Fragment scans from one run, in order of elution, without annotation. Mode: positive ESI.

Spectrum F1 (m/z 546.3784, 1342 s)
m/z 103.053: 31; m/z 265.171: 66; m/z 270.062: 34; m/z 284.174: 64; m/z 294.129: 35; m/z 300.316: 37; m/z 309.185: 40; m/z 327.194: 55; m/z 344.181: 38; m/z 353.241: 70; m/z 371.215: 100; m/z 374.278: 57; m/z 386.237: 31; m/z 389.225: 34; m/z 392.288: 38; m/z 411.246: 57; m/z 413.251: 31; m/z 415.243: 38; m/z 454.309: 39; m/z 459.259: 31; m/z 476.309: 38; m/z 491.873: 36; m/z 503.325: 45; m/z 507.309: 70; m/z 508.291: 34; m/z 528.255: 54; m/z 535.374: 32; m/z 544.264: 97

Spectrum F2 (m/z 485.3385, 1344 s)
m/z 105.062: 6; m/z 106.073: 4; m/z 107.082: 5; m/z 109.094: 2; m/z 119.075: 2; m/z 133.091: 2; m/z 150.129: 2; m/z 161.117: 2; m/z 277.198: 5; m/z 289.207: 2; m/z 307.198: 2; m/z 309.202: 3; m/z 311.240: 2; m/z 320.211: 2; m/z 323.238: 2; m/z 335.238: 11; m/z 349.240: 14; m/z 353.251: 6; m/z 361.239: 3; m/z 371.163: 2; m/z 372.253: 2; m/z 447.187: 2; m/z 449.320: 4; m/z 467.326: 9; m/z 468.330: 4; m/z 469.322: 2; m/z 470.307: 2; m/z 485.336: 100

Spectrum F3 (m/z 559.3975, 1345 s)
m/z 91.049: 26; m/z 105.061: 47; m/z 109.062: 26; m/z 140.058: 29; m/z 147.108: 31; m/z 269.100: 30; m/z 291.214: 26; m/z 327.084: 26; m/z 331.244: 36; m/z 335.200: 33; m/z 351.189: 100; m/z 355.270: 33; m/z 388.181: 24; m/z 391.291: 28; m/z 392.213: 64; m/z 405.261: 27; m/z 408.125: 24; m/z 408.320: 26; m/z 409.279: 24; m/z 425.655: 31; m/z 479.328: 27; m/z 503.319: 24; m/z 508.325: 28; m/z 523.321: 32; m/z 527.379: 24; m/z 541.261: 57; m/z 547.312: 26; m/z 557.279: 55

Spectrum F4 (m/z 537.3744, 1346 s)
m/z 105.072: 49; m/z 118.065: 34; m/z 130.031: 32; m/z 133.106: 33; m/z 258.181: 30; m/z 264.105: 36; m/z 269.201: 34; m/z 271.176: 33; m/z 273.119: 39; m/z 282.117: 30; m/z 283.183: 51; m/z 293.221: 33; m/z 305.172: 40; m/z 327.195: 34; m/z 329.162: 52; m/z 331.239: 32; m/z 353.203: 37; m/z 374.161: 36; m/z 382.173: 32; m/z 388.075: 33; m/z 399.183: 39; m/z 402.269: 31; m/z 437.179: 32; m/z 469.324: 43; m/z 493.334: 30; m/z 503.303: 40; m/z 523.378: 100; m/z 535.303: 70

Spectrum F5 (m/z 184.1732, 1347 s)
m/z 99.025: 48; m/z 102.089: 100; m/z 103.006: 6; m/z 113.064: 59

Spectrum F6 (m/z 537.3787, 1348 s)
m/z 97.067: 24; m/z 117.086: 28; m/z 130.035: 24; m/z 159.104: 24; m/z 283.100: 26; m/z 289.231: 59; m/z 309.217: 54; m/z 319.141: 23; m/z 331.254: 39; m/z 338.277: 23; m/z 352.224: 25; m/z 354.136: 30; m/z 355.360: 24; m/z 365.077: 24; m/z 368.233: 35; m/z 412.280: 66; m/z 416.226: 27; m/z 422.165: 23; m/z 435.216: 23; m/z 480.244: 28; m/z 485.341: 30; m/z 496.172: 24; m/z 498.328: 32; m/z 503.287: 29; m/z 518.394: 24; m/z 522.308: 41; m/z 523.375: 100; m/z 535.320: 35

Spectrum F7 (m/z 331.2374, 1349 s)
m/z 97.093: 6; m/z 107.088: 9; m/z 110.060: 7; m/z 115.046: 7; m/z 116.048: 5; m/z 116.979: 2; m/z 123.109: 5; m/z 130.059: 6; m/z 229.162: 4; m/z 261.142: 3; m/z 266.220: 2; m/z 269.954: 2; m/z 270.192: 7; m/z 274.135: 4; m/z 282.052: 5; m/z 283.062: 5; m/z 284.958: 7; m/z 286.136: 6; m/z 289.960: 6; m/z 293.214: 4; m/z 297.111: 4; m/z 301.080: 3; m/z 304.166: 5; m/z 311.046: 4; m/z 314.111: 3; m/z 316.128: 5; m/z 329.153: 7; m/z 331.234: 100

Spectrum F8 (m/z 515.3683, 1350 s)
m/z 105.062: 31; m/z 118.078: 31; m/z 119.086: 71; m/z 133.091: 36; m/z 173.152: 32; m/z 174.117: 31; m/z 279.181: 34; m/z 286.160: 31; m/z 289.223: 100; m/z 303.113: 31; m/z 309.196: 34; m/z 317.224: 33; m/z 326.195: 34; m/z 327.242: 32; m/z 331.229: 58; m/z 350.141: 41; m/z 353.221: 43; m/z 355.264: 33; m/z 379.276: 31; m/z 385.185: 32; m/z 397.260: 37; m/z 399.316: 44; m/z 442.266: 50; m/z 449.063: 31; m/z 470.226: 32; m/z 476.347: 31; m/z 507.359: 40; m/z 513.259: 62

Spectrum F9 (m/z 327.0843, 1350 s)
m/z 95.081: 20; m/z 98.056: 25; m/z 103.055: 57; m/z 107.083: 54; m/z 109.098: 49; m/z 112.031: 28; m/z 112.081: 24; m/z 115.056: 44; m/z 118.058: 27; m/z 119.074: 63; m/z 124.118: 23; m/z 130.037: 64; m/z 150.018: 23; m/z 216.003: 39; m/z 259.161: 33; m/z 267.147: 25; m/z 268.065: 23; m/z 275.198: 41; m/z 280.115: 22; m/z 291.224: 32; m/z 293.213: 38; m/z 294.227: 36; m/z 307.383: 28; m/z 309.260: 100; m/z 311.265: 21; m/z 322.173: 28; m/z 325.126: 48; m/z 325.332: 20

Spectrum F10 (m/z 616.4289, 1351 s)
m/z 130.161: 22; m/z 158.126: 22; m/z 265.102: 30; m/z 277.158: 26; m/z 289.226: 100; m/z 306.188: 22; m/z 311.200: 37; m/z 323.215: 25; m/z 327.068: 27; m/z 329.160: 36; m/z 330.168: 23; m/z 331.254: 44; m/z 354.144: 20; m/z 356.250: 26; m/z 369.330: 20; m/z 398.256: 30; m/z 404.263: 30; m/z 439.267: 21; m/z 440.158: 28; m/z 472.342: 22; m/z 485.335: 22; m/z 523.438: 37; m/z 540.458: 23; m/z 582.340: 25; m/z 582.458: 20; m/z 585.417: 23; m/z 599.431: 25; m/z 614.366: 31

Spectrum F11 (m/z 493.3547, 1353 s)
m/z 91.048: 36; m/z 105.071: 39; m/z 107.104: 36; m/z 117.103: 37; m/z 130.035: 74; m/z 177.149: 41; m/z 255.050: 36; m/z 263.157: 36; m/z 264.110: 41; m/z 265.088: 47; m/z 265.176: 44; m/z 283.155: 39; m/z 307.104: 41; m/z 327.196: 37; m/z 328.030: 62; m/z 335.240: 47; m/z 340.213: 47; m/z 341.287: 42; m/z 347.261: 36; m/z 353.236: 100; m/z 355.250: 51; m/z 357.274: 56; m/z 358.074: 38; m/z 371.263: 89; m/z 423.372: 51; m/z 443.272: 42; m/z 457.337: 71; m/z 493.355: 56

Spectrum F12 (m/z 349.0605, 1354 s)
m/z 91.066: 35; m/z 95.080: 45; m/z 109.095: 40; m/z 115.072: 49; m/z 121.061: 32; m/z 135.116: 34; m/z 136.122: 36; m/z 137.070: 32; m/z 154.981: 32; m/z 289.124: 43; m/z 289.221: 77; m/z 290.118: 40; m/z 291.154: 30; m/z 291.228: 34; m/z 297.142: 35; m/z 297.249: 34; m/z 299.184: 34; m/z 305.148: 33; m/z 307.183: 57; m/z 311.202: 36; m/z 315.211: 33; m/z 323.237: 43; m/z 331.076: 46; m/z 331.203: 35; m/z 333.176: 34; m/z 333.360: 71; m/z 337.183: 44; m/z 347.249: 100

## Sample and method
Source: Streptomyces
Acquired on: micrOTOF-Q II
Preparation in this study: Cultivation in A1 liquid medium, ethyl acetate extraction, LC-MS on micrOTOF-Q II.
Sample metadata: material: bacterial culture extract; medium: A1 liquid medium; extract: ethyl acetate; strain: BRB-033; method: micrOTOF-Q II
Title: Marine Bacteria from Sao / Brazil
